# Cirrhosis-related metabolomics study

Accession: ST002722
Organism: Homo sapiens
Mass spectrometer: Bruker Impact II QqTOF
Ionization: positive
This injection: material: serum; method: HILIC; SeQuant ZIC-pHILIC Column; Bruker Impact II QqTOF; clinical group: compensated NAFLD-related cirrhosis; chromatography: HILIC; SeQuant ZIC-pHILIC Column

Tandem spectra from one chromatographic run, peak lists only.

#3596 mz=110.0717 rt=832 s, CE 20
82.052 100
110.070 72

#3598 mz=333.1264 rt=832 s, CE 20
178.056 100

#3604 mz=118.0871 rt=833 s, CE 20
118.087 100

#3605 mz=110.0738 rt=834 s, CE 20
83.061 100

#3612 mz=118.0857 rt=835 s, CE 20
118.087 100

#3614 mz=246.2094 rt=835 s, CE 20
70.065 20
228.193 25
246.206 100

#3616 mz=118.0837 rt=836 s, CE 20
118.086 100

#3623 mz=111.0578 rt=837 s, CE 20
82.052 100
83.060 64
111.055 64

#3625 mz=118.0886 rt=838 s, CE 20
118.086 100

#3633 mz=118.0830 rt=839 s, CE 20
118.087 100

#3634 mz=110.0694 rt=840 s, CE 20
82.053 100
83.060 57

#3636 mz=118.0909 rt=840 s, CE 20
118.086 100

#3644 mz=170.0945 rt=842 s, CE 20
96.067 100

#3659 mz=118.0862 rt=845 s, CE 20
118.086 100

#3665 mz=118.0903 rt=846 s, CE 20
118.086 100

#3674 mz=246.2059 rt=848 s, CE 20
88.076 26
246.206 100

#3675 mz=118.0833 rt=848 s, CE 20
118.086 100

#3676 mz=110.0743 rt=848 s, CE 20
82.052 100
83.061 87

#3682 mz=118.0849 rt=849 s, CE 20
72.081 33
118.087 100

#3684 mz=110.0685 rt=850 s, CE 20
82.052 100

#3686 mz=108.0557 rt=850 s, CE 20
81.044 100

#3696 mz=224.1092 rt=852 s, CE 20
206.102 100

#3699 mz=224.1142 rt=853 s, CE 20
206.101 100

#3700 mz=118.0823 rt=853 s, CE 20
118.086 100

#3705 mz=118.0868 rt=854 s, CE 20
118.087 100

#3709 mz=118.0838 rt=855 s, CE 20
118.087 100

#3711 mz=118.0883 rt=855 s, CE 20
72.080 26
118.087 100

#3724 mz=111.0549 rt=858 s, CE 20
110.071 100

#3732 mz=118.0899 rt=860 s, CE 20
118.087 100

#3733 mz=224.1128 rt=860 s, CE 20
206.100 100

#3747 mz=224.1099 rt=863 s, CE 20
74.060 61
206.101 100

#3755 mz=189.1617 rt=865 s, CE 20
84.081 100

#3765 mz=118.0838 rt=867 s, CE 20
118.087 100

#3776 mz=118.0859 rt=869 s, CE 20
118.086 100

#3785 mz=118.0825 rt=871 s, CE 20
118.086 100

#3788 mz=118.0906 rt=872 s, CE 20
118.086 100

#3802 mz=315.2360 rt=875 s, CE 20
315.230 100

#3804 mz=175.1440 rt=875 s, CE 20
84.081 100

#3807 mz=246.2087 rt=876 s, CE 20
88.076 28
246.206 100

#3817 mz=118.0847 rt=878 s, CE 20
72.081 26
118.086 100

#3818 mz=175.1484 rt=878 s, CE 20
84.080 100
130.086 33
175.145 19

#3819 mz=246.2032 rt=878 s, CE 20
246.206 100

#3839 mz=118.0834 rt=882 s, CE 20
118.086 100

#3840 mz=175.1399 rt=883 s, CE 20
84.081 100
130.086 30
130.122 14
175.143 16

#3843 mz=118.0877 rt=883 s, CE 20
118.086 100

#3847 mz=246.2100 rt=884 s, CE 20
88.076 20
246.206 100

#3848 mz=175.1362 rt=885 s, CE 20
84.081 100
130.087 32
130.124 11

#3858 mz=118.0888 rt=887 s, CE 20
72.082 24
118.087 100

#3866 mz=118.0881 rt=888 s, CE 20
118.086 100

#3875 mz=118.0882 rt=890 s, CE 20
118.086 100

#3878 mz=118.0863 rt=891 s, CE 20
118.087 100
